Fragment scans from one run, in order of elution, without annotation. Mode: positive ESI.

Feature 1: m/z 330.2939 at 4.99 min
105.033 13
111.076 6
119.087 6
125.064 6
133.104 5
135.112 5
143.105 5
149.059 100
150.063 8
161.097 5
171.104 11
172.070 5
179.077 5
187.110 5
189.111 10
217.121 5
218.121 6
231.211 5
233.165 5
234.128 6
254.107 6
277.208 5
277.266 5
282.274 6
285.143 5
286.293 5
287.128 5
287.190 5
293.207 6
294.275 44
295.225 5
295.280 9
296.203 5
311.215 5
314.313 5
321.170 5

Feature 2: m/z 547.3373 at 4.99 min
97.100 23
107.085 12
109.099 11
125.097 14
133.068 9
137.092 9
143.103 9
153.091 9
159.115 11
199.144 9
217.142 27
225.034 9
227.129 16
239.177 10
245.136 19
265.136 12
267.192 10
285.207 24
337.103 25
338.105 10
359.241 58
369.225 30
370.227 13
371.241 12
387.236 100
388.240 35
500.479 10
509.347 13
511.324 50
512.331 21
521.965 9
526.978 10
527.312 9
529.338 73
530.340 24
545.348 18

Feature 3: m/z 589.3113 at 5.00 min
97.102 7
107.085 7
111.082 9
125.095 17
139.073 7
153.091 6
157.085 6
171.099 5
197.115 3
213.111 36
214.114 9
227.128 69
228.132 8
231.122 5
245.068 4
365.197 3
383.206 59
384.207 14
387.695 3
397.221 36
398.224 15
400.252 4
401.215 100
402.218 22
403.221 6
415.230 54
416.233 13
417.235 5
435.245 4
535.290 25
553.297 57
554.305 21
555.304 9
571.309 61
572.311 14
573.308 4

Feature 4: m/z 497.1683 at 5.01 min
135.082 7
149.057 6
149.098 6
199.071 6
207.138 6
213.167 6
224.140 7
227.130 12
231.180 8
241.081 7
295.191 6
307.160 6
311.138 6
327.180 6
329.154 7
346.211 6
347.193 7
357.161 6
362.096 7
365.224 7
377.263 8
389.239 6
425.346 6
427.259 6
446.254 6
459.355 11
463.259 8
463.300 9
464.291 6
465.315 9
480.259 6
481.308 6
494.326 10
494.727 6
495.269 9
497.176 100

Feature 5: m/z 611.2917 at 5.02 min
97.062 45
117.078 61
151.103 43
176.134 47
179.104 47
199.093 47
205.105 43
205.892 43
206.127 43
209.047 43
210.156 45
213.048 45
229.090 43
231.159 57
249.102 47
263.113 45
265.144 100
267.156 51
292.129 47
306.164 47
307.223 59
325.166 47
337.102 45
343.037 59
373.199 49
435.273 53
438.743 51
451.229 51
511.234 47
517.203 53
528.394 49
542.541 57
561.378 47
578.331 47
607.227 55
609.323 84

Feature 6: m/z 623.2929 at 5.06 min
93.073 56
109.065 64
115.075 60
115.090 49
117.031 53
123.077 49
161.127 51
169.102 53
185.049 47
193.155 53
205.052 49
208.921 58
219.085 64
227.124 98
230.094 49
245.139 51
259.081 60
275.163 49
297.203 51
309.139 53
315.170 49
317.033 56
321.202 67
331.134 51
332.144 51
333.235 53
365.135 98
373.969 51
443.319 60
479.732 56
489.325 49
564.997 51
594.788 56
605.327 53
608.334 60
621.296 100

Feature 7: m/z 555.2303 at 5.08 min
95.085 49
115.075 62
117.068 80
125.097 56
131.083 78
132.095 47
134.104 53
145.101 80
147.116 49
151.110 47
184.071 53
191.093 49
227.134 100
252.127 51
288.068 49
291.191 49
300.203 49
337.105 53
343.162 53
347.158 80
356.038 64
367.257 49
368.186 49
369.218 80
369.249 51
370.103 53
372.218 49
385.170 49
393.140 53
417.229 58
429.254 56
471.213 71
495.221 53
501.320 80
537.311 51
553.290 56

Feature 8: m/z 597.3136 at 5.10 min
97.098 14
125.092 15
135.117 10
147.117 10
166.104 10
171.099 10
183.107 17
187.105 11
195.141 11
221.043 12
223.052 11
229.093 10
233.149 10
250.094 10
251.124 14
255.875 10
267.039 10
275.161 10
281.049 12
300.172 10
338.116 13
351.163 10
355.173 10
361.185 10
365.128 16
386.189 13
389.244 24
393.167 11
395.212 19
416.251 11
438.198 10
480.194 11
541.330 11
559.337 22
578.373 15
595.345 100

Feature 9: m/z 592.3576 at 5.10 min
107.084 19
125.095 24
135.080 13
149.134 13
173.127 10
179.099 12
227.126 71
228.129 13
229.140 10
245.138 43
281.140 9
293.214 11
311.201 13
337.106 11
338.111 10
369.223 41
387.236 100
388.238 33
389.243 11
397.227 14
398.217 16
399.232 13
415.234 64
416.237 22
437.246 18
470.221 9
519.316 16
539.320 45
540.321 28
555.341 21
556.355 18
557.330 89
558.338 38
575.344 58
576.348 29
589.405 12

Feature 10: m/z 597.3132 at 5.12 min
139.076 28
172.117 28
174.098 33
208.091 31
209.151 28
213.088 28
213.108 47
215.069 30
227.061 29
227.128 34
251.140 34
259.120 34
267.117 29
269.149 36
294.181 28
302.958 31
315.209 29
328.019 29
343.224 35
361.230 29
365.135 39
369.190 30
385.217 33
399.239 30
411.144 31
417.079 31
439.276 30
498.320 29
499.248 29
507.352 28
535.009 28
547.368 29
565.287 42
565.328 30
565.408 31
595.341 100

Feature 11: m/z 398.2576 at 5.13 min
93.070 6
96.080 6
115.075 7
124.083 7
125.095 6
133.101 7
161.135 6
175.111 9
193.121 18
195.099 6
206.128 6
209.122 7
227.125 11
227.246 6
242.070 6
248.247 6
252.272 6
257.107 6
264.269 11
265.181 6
274.070 7
282.277 14
283.280 6
295.197 7
300.289 100
301.291 33
307.150 6
307.774 6
308.154 6
337.104 10
353.200 8
366.684 6
367.240 8
377.275 6
380.256 8
380.320 7

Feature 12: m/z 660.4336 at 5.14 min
105.072 7
108.091 7
113.109 9
117.067 12
124.112 7
129.073 7
137.138 8
143.105 7
177.112 8
189.051 7
203.060 7
227.124 8
237.125 7
255.122 7
262.175 7
264.916 7
282.123 10
290.151 7
318.298 100
319.302 15
332.187 7
365.136 16
366.140 8
409.215 7
409.312 7
431.225 8
437.181 7
447.279 8
527.257 7
575.241 7
584.428 7
587.055 8
587.359 7
623.372 8
657.452 7
660.442 9

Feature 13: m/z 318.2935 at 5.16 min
109.100 6
123.115 6
140.091 8
144.089 7
144.940 6
148.119 8
149.061 7
150.062 16
151.067 8
152.119 7
157.062 7
163.109 6
171.034 7
171.109 9
177.092 7
197.160 6
224.170 7
236.088 10
237.058 7
238.990 8
252.270 13
264.259 6
269.012 6
270.280 6
272.979 7
275.124 6
276.168 9
277.074 7
280.230 7
282.277 38
283.282 13
284.151 8
300.289 32
301.294 17
302.305 7
316.319 100

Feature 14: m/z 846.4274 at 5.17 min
107.087 3
119.085 37
120.088 6
125.093 3
129.056 4
135.080 17
136.084 3
281.134 6
415.210 100
416.214 24
417.217 6
432.237 25
433.241 13
434.237 3
437.191 59
438.194 6

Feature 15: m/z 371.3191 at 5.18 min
100.083 7
105.033 10
105.068 5
111.078 5
125.095 6
135.084 6
149.059 7
149.134 7
165.019 6
165.086 7
174.092 8
183.096 6
189.114 5
193.163 6
202.126 6
207.143 6
215.130 5
230.136 6
239.159 5
267.231 7
268.263 100
268.311 7
269.274 17
270.079 6
275.187 6
290.113 6
291.134 6
333.163 6
337.221 6
352.226 12
353.221 6
353.269 6
354.258 6
362.183 9
369.227 13
369.361 6

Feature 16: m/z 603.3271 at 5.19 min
97.101 6
107.085 5
125.096 12
153.090 7
171.102 3
227.127 53
228.129 8
365.134 10
379.209 6
397.221 54
398.223 15
415.232 100
416.235 22
417.235 4
549.301 7
550.308 5
567.314 38
568.318 13
569.323 5
585.324 42
586.329 13
587.328 5

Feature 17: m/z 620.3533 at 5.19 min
97.099 9
125.096 19
153.089 5
172.107 4
207.094 3
227.127 67
228.130 8
245.075 4
245.144 8
257.152 4
305.173 4
365.132 5
366.148 4
397.219 22
398.229 13
415.230 100
416.234 15
417.242 11
433.239 6
442.315 4
459.761 4
528.687 4
549.299 7
567.318 31
568.317 17
569.318 5
585.239 4
585.325 58
586.328 15
587.337 7
602.205 4
603.341 19
604.337 5
617.293 6
617.356 4
620.361 9

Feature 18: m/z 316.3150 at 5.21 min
105.034 6
121.100 1
123.115 1
133.066 1
137.093 1
149.059 33
150.061 5
175.152 1
177.090 1
185.079 1
197.151 1
236.058 1
240.135 1
270.282 1
275.154 1
298.314 1
316.320 100

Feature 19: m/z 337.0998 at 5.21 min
125.131 3
127.075 3
154.087 2
161.062 3
163.074 3
172.961 2
179.006 2
179.104 3
185.092 2
190.127 3
199.130 3
211.070 3
212.065 2
224.137 3
230.090 4
246.155 3
256.034 2
275.191 2
279.066 2
291.195 2
318.170 2
320.209 2
324.181 3
334.201 3
335.173 3
335.219 33
335.307 2
337.104 100

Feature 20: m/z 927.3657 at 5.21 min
113.098 17
123.119 17
131.083 30
141.093 17
155.084 17
159.082 21
175.112 18
199.079 17
218.106 17
227.921 19
245.133 17
284.064 17
308.175 18
322.933 18
355.146 26
365.214 19
415.213 20
418.254 17
431.940 17
432.953 17
433.953 23
447.215 52
454.181 18
471.127 17
489.215 23
567.252 24
579.153 17
597.312 17
620.363 19
627.274 23
687.294 29
791.988 19
807.341 28
923.018 100
923.423 26
924.011 72

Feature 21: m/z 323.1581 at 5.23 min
103.055 14
105.069 26
107.048 19
115.054 41
121.065 11
129.070 12
133.064 46
135.079 13
143.059 13
145.063 11
147.080 12
151.075 47
158.071 13
161.060 17
176.082 100
177.088 36
185.094 42
190.091 12
192.106 11
201.088 16
203.101 12
216.116 11
217.121 11
227.068 12
227.102 12
229.124 20
230.128 30
243.097 16
259.168 15
281.117 23
285.276 22
295.169 15
308.144 14
308.292 15
321.108 51
321.201 17

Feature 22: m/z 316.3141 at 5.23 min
95.087 6
96.992 6
105.033 61
106.052 7
121.065 7
121.096 7
123.115 7
125.097 6
137.135 7
139.008 6
147.119 8
149.059 100
149.103 6
150.061 23
161.097 6
163.075 33
163.114 6
175.151 6
177.094 6
178.092 6
189.090 7
191.143 7
196.142 7
211.200 6
221.114 6
246.242 6
261.050 6
261.233 6
263.078 6
267.088 6
273.136 9
279.232 20
281.211 31
300.151 8
300.289 6
306.084 6

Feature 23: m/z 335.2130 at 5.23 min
91.053 5
99.047 5
105.033 5
105.066 4
109.100 4
147.121 5
149.057 9
150.064 16
153.123 4
177.127 4
179.117 6
202.098 5
203.134 4
205.051 5
205.074 5
205.150 4
209.013 5
221.162 4
229.132 5
240.159 5
256.177 4
267.072 5
281.169 5
281.252 5
298.246 5
303.190 4
314.292 4
315.311 5
320.191 4
333.195 5
333.240 3
333.320 4
335.217 100

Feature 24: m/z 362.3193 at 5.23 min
91.054 4
95.052 7
101.949 5
105.033 41
106.035 9
107.084 8
123.042 4
141.095 5
153.095 6
155.098 6
163.075 100
164.078 30
165.076 5
194.012 4
201.988 4
202.109 5
210.960 5
217.194 5
239.137 6
243.099 13
245.189 5
248.033 6
296.289 5
301.144 5
303.065 4
304.195 4
308.154 5
324.284 6
326.192 5
329.251 5
342.300 18
344.314 18
346.251 5
360.211 6
360.308 9
360.345 11

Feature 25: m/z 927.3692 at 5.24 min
95.048 8
113.058 6
136.082 9
145.031 6
145.098 7
149.096 9
157.103 10
175.991 10
195.115 12
237.130 7
247.150 9
305.184 9
344.308 9
365.212 9
386.256 6
404.103 6
442.244 7
447.207 8
507.226 9
508.224 9
532.290 8
565.952 7
567.247 9
586.304 6
605.253 6
613.262 7
627.278 6
634.736 6
647.280 6
678.956 6
678.988 12
687.295 8
923.011 26
925.023 7
925.387 7
927.382 100

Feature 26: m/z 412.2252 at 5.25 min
101.058 4
105.033 17
111.043 4
119.083 7
123.044 5
177.090 100
178.094 11
195.094 4
201.111 15
202.114 3
273.170 13
377.194 3
378.196 4
395.205 3

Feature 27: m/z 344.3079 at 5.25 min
105.033 58
106.035 11
119.085 7
123.064 6
129.075 5
134.097 10
135.119 6
137.042 6
143.050 5
149.132 5
163.074 100
164.077 17
165.077 14
169.118 5
184.066 5
184.949 6
192.180 6
197.079 5
199.096 6
201.045 5
226.079 6
227.117 6
240.233 6
242.243 6
271.096 6
273.100 6
278.281 10
281.046 6
292.125 6
293.101 6
306.282 6
308.290 49
309.254 6
309.298 13
326.305 6
342.378 6

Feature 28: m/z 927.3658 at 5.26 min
93.068 15
97.102 15
105.070 23
117.072 28
133.104 15
141.070 27
153.079 16
157.107 17
159.077 15
165.070 15
171.111 16
181.100 18
183.119 19
221.094 15
227.039 15
247.146 33
247.939 23
254.966 15
305.180 27
353.136 15
365.215 54
379.150 22
403.232 16
411.224 17
461.275 15
507.241 29
523.257 19
566.961 19
677.983 18
679.978 16
789.993 15
906.467 17
923.014 100
923.440 21
924.017 82
925.555 16

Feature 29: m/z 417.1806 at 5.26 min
105.031 17
105.070 13
107.084 20
117.069 11
118.996 11
119.084 100
127.991 11
129.055 13
135.078 24
147.064 11
149.056 13
149.132 12
155.103 13
177.092 16
191.173 11
193.120 12
222.097 11
236.097 13
239.168 12
239.974 11
245.136 14
253.230 11
265.142 11
278.094 12
283.089 11
291.266 11
298.081 11
299.084 12
313.196 11
321.216 16
346.655 11
347.288 12
379.288 12
380.246 11
402.147 14
415.241 16

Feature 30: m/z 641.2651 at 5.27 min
120.087 34
129.069 64
131.085 43
133.102 57
143.084 84
144.060 36
151.017 34
155.085 39
160.991 34
167.110 36
169.102 36
171.120 42
199.148 100
200.130 37
200.152 94
209.113 42
220.087 36
251.156 36
259.107 37
263.048 39
304.195 46
324.184 36
337.107 36
359.159 36
393.267 36
416.227 42
425.264 36
429.238 39
447.115 39
496.307 40
573.435 43
611.594 36
622.345 36
624.340 37
638.310 40
639.331 48

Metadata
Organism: Homo sapiens
Instrument: maXis
Study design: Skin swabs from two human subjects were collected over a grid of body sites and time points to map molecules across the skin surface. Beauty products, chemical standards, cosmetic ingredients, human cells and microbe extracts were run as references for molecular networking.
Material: skin swab
Project: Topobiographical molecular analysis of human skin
